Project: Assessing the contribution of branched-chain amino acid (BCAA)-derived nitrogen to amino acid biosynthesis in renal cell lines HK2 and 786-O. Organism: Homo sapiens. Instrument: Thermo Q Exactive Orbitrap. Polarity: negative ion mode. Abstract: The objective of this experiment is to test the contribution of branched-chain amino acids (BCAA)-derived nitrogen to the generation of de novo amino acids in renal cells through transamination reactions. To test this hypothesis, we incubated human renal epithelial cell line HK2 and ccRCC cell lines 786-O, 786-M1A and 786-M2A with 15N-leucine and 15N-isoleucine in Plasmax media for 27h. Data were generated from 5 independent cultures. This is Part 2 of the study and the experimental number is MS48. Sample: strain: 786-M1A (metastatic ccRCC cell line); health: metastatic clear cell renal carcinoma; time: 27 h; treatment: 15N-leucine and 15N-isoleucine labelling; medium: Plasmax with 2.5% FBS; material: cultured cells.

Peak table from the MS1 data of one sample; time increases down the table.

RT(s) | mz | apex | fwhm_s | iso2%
575 | 78.959 | 1.3e5 | 14 | -
575 | 78.958 | 1.3e5 | 11 | -
575 | 295.102 | 9.4e4 | 28 | -
575 | 226.964 | 8.7e4 | 16 | -
575 | 241.012 | 7.9e4 | 5 | -
575 | 172.142 | 7.7e4 | 7 | -
575 | 86.025 | 7.4e4 | 79 | -
575 | 154.073 | 5.8e4 | 10 | -
575 | 346.039 | 5.6e4 | 16 | -
575 | 253.987 | 5.0e4 | 19 | -
577 | 108.012 | 7.2e5 | 5 | -
577 | 302.101 | 6.2e5 | 19 | -
577 | 242.079 | 4.4e5 | 19 | -
577 | 154.057 | 3.0e5 | 11 | -
577 | 152.995 | 2.8e5 | 22 | -
577 | 411.164 | 2.5e5 | 15 | -
577 | 575.198 | 2.5e5 | 14 | -
577 | 181.027 | 2.0e5 | 16 | -
577 | 219.003 | 1.9e5 | 19 | -
577 | 360.069 | 1.9e5 | 20 | -
577 | 402.078 | 1.8e5 | 21 | -
577 | 207.003 | 1.6e5 | 16 | -
577 | 644.267 | 1.3e5 | 14 | -
577 | 253.958 | 1.2e5 | 29 | -
577 | 163.061 | 1.0e5 | 84 | -
577 | 471.147 | 9.1e4 | 16 | -
577 | 299.101 | 7.3e4 | 16 | -
577 | 156.069 | 7.0e4 | 19 | -
577 | 303.096 | 7.0e4 | 14 | -
577 | 99.081 | 5.1e4 | 25 | -
577 | 124.001 | 4.9e4 | 6 | -
578 | 230.019 | 4.2e5 | 16 | -
578 | 428.108 | 3.9e5 | 12 | -
578 | 340.077 | 2.9e5 | 19 | -
578 | 513.197 | 2.4e5 | 11 | -
578 | 213.017 | 1.8e5 | 15 | -
578 | 154.053 | 1.1e5 | 26 | -
578 | 258.038 | 1.0e5 | 19 | -
578 | 154.044 | 9.4e4 | 9 | -
578 | 442.124 | 7.7e4 | 11 | -
578 | 79.526 | 7.3e4 | 14 | -
579 | 173.010 | 2.2e5 | 17 | -
579 | 92.021 | 1.9e5 | 293 | -
579 | 254.988 | 1.7e5 | 17 | -
579 | 318.076 | 1.6e5 | 17 | -
579 | 597.180 | 1.1e5 | 14 | -
579 | 228.064 | 9.5e4 | 15 | -
579 | 292.072 | 9.2e4 | 16 | -
579 | 236.978 | 8.2e4 | 15 | -
579 | 423.157 | 6.2e4 | 7 | -
579 | 354.072 | 5.5e4 | 20 | -
579 | 108.057 | 4.9e4 | 26 | -
580 | 90.971 | 6.4e5 | 15 | -
580 | 176.044 | 4.1e5 | 36 | -
580 | 261.063 | 2.7e5 | 11 | -
580 | 288.075 | 1.8e5 | 14 | -
580 | 282.091 | 1.5e5 | 19 | -
580 | 365.115 | 1.4e5 | 10 | -
580 | 154.083 | 8.5e4 | 20 | -
580 | 681.161 | 5.5e4 | 6 | -
580 | 258.099 | 4.9e4 | 7 | -
582 | 285.063 | 4.3e5 | 12 | -
582 | 171.066 | 2.0e5 | 287 | -
582 | 282.976 | 1.2e5 | 9 | -
582 | 214.970 | 9.2e4 | 17 | -
582 | 343.063 | 6.9e4 | 25 | -
583 | 159.066 | 1.5e5 | 108 | -
583 | 283.974 | 1.2e5 | 9 | -
583 | 229.082 | 5.0e4 | 20 | -
584 | 239.039 | 3.8e5 | 35 | -
584 | 255.009 | 8.8e4 | 14 | -
584 | 148.005 | 7.1e4 | 15 | -
584 | 232.980 | 6.5e4 | 14 | -
584 | 127.040 | 6.4e4 | 19 | -
585 | 138.019 | 5.4e5 | 40 | -
585 | 76.970 | 3.2e5 | 14 | -
585 | 420.118 | 1.0e5 | 10 | -
585 | 239.014 | 8.2e4 | 9 | -
587 | 105.936 | 5.7e5 | 30 | -
587 | 359.955 | 1.5e5 | 11 | -
587 | 109.052 | 7.3e4 | 62 | -
587 | 196.054 | 7.0e4 | 20 | -
587 | 446.041 | 6.4e4 | 16 | -
588 | 375.950 | 5.9e4 | 14 | -
589 | 208.984 | 1.4e5 | 16 | -
589 | 172.970 | 4.9e4 | 34 | -
590 | 138.019 | 5.0e5 | 19 | -
590 | 436.112 | 5.0e4 | 11 | -
592 | 170.996 | 6.2e5 | 42 | -
592 | 174.954 | 5.2e5 | 45 | -
592 | 374.093 | 7.3e4 | 15 | -
593 | 116.928 | 7.7e5 | 14 | -
593 | 84.009 | 5.0e5 | 8 | -
593 | 144.975 | 3.4e5 | 184 | -
593 | 154.087 | 1.3e5 | 42 | -
593 | 94.993 | 1.2e5 | 16 | -
594 | 334.896 | 1.2e5 | 11 | -
594 | 140.978 | 8.9e4 | 45 | -
594 | 262.907 | 5.7e4 | 10 | -
595 | 400.867 | 5.7e4 | 11 | -
595 | 330.861 | 5.7e4 | 14 | -
597 | 128.035 | 6.7e5 | 10 | -
597 | 105.936 | 6.1e5 | 11 | -
597 | 80.917 | 2.0e5 | 43 | -
597 | 302.072 | 1.3e5 | 15 | -
598 | 121.029 | 7.3e5 | 19 | -
598 | 292.058 | 1.1e5 | 14 | -
598 | 276.063 | 5.6e4 | 9 | -
599 | 321.001 | 5.1e4 | 10 | -
601 | 125.900 | 4.9e5 | 15 | -
601 | 145.055 | 1.5e5 | 8 | -
601 | 239.077 | 1.4e5 | 14 | -
601 | 378.972 | 1.1e5 | 23 | -
601 | 145.050 | 1.0e5 | 13 | -
601 | 325.125 | 9.7e4 | 17 | -
601 | 298.113 | 6.7e4 | 14 | -
601 | 109.040 | 5.1e4 | 29 | -
602 | 121.029 | 7.5e5 | 24 | -
602 | 107.934 | 3.0e5 | 81 | -
602 | 322.113 | 3.0e5 | 15 | -
602 | 385.146 | 2.9e5 | 11 | -
602 | 145.055 | 2.1e5 | 10 | -
602 | 145.079 | 1.3e5 | 9 | -
602 | 145.042 | 5.6e4 | 13 | -
602 | 503.032 | 4.9e4 | 6 | -
603 | 103.999 | 5.1e5 | 14 | -
603 | 76.970 | 3.4e5 | 13 | -
603 | 273.008 | 2.2e5 | 19 | -
603 | 403.555 | 1.9e5 | 14 | -
603 | 229.044 | 1.7e5 | 18 | -
603 | 335.094 | 1.3e5 | 13 | -
603 | 378.993 | 8.5e4 | 14 | -
604 | 397.004 | 2.8e5 | 15 | -
604 | 146.059 | 2.4e5 | 15 | -
604 | 125.035 | 1.5e5 | 18 | -
604 | 101.072 | 1.2e5 | 11 | -
604 | 201.019 | 1.0e5 | 14 | -
606 | 168.043 | 1.8e5 | 20 | -
606 | 291.131 | 1.5e5 | 10 | -
606 | 357.076 | 1.3e5 | 14 | -
606 | 107.025 | 9.3e4 | 14 | -
606 | 397.069 | 8.7e4 | 13 | -
606 | 300.093 | 6.6e4 | 11 | -
606 | 300.131 | 5.4e4 | 10 | -
607 | 299.097 | 6.3e5 | 11 | -
607 | 113.035 | 4.6e5 | 15 | -
607 | 207.036 | 2.6e5 | 18 | -
607 | 115.003 | 1.8e5 | 223 | -
607 | 313.000 | 1.4e5 | 22 | -
607 | 463.040 | 5.5e4 | 15 | -
607 | 343.061 | 5.5e4 | 11 | -
607 | 308.097 | 5.2e4 | 16 | -
607 | 191.128 | 5.1e4 | 25 | -
608 | 230.039 | 6.8e5 | 22 | -
608 | 305.011 | 3.6e5 | 14 | -
608 | 145.081 | 9.4e4 | 11 | -
608 | 145.051 | 8.6e4 | 33 | -
608 | 371.130 | 4.8e4 | 13 | -
609 | 103.999 | 4.9e5 | 10 | -
609 | 132.043 | 4.4e5 | 13 | -
609 | 107.934 | 3.4e5 | 8 | -
609 | 114.019 | 3.0e5 | 20 | -
609 | 207.830 | 1.0e5 | 54 | -
609 | 382.988 | 8.2e4 | 13 | -
609 | 166.022 | 5.5e4 | 29 | -
611 | 153.028 | 1.5e5 | 16 | -
611 | 285.081 | 1.1e5 | 10 | -
611 | 192.911 | 9.9e4 | 44 | -
611 | 198.865 | 6.1e4 | 28 | -
611 | 173.081 | 5.2e4 | 47 | -
612 | 105.936 | 7.0e5 | 65 | -
612 | 84.009 | 5.3e5 | 15 | -
612 | 127.076 | 1.5e5 | 622 | -
612 | 365.135 | 7.2e4 | 15 | -
612 | 134.961 | 5.9e4 | 50 | -
612 | 114.901 | 5.8e4 | 38 | -
613 | 125.900 | 4.7e5 | 20 | -
613 | 216.023 | 1.7e5 | 16 | -
613 | 155.947 | 1.6e5 | 43 | -
613 | 171.847 | 1.1e5 | 70 | -
614 | 122.967 | 1.4e5 | 54 | -
614 | 249.055 | 1.2e5 | 18 | -
614 | 143.915 | 8.6e4 | 48 | -
614 | 116.959 | 7.7e4 | 49 | -
614 | 206.949 | 6.7e4 | 37 | -
614 | 418.964 | 6.4e4 | 24 | -
616 | 205.832 | 2.3e5 | 113 | -
616 | 203.834 | 2.2e5 | 119 | -
616 | 78.919 | 1.5e5 | 39 | -
616 | 142.917 | 1.2e5 | 42 | -
616 | 117.928 | 1.1e5 | 42 | -
616 | 94.977 | 5.6e4 | 10 | -
617 | 228.931 | 3.0e5 | 14 | -
617 | 99.045 | 2.7e5 | 10 | -
617 | 184.967 | 1.7e5 | 48 | -
617 | 140.919 | 1.1e5 | 24 | -
617 | 222.914 | 9.0e4 | 14 | -
617 | 222.764 | 7.9e4 | 35 | -
617 | 400.867 | 5.8e4 | 10 | -
618 | 102.056 | 4.9e5 | 25 | -
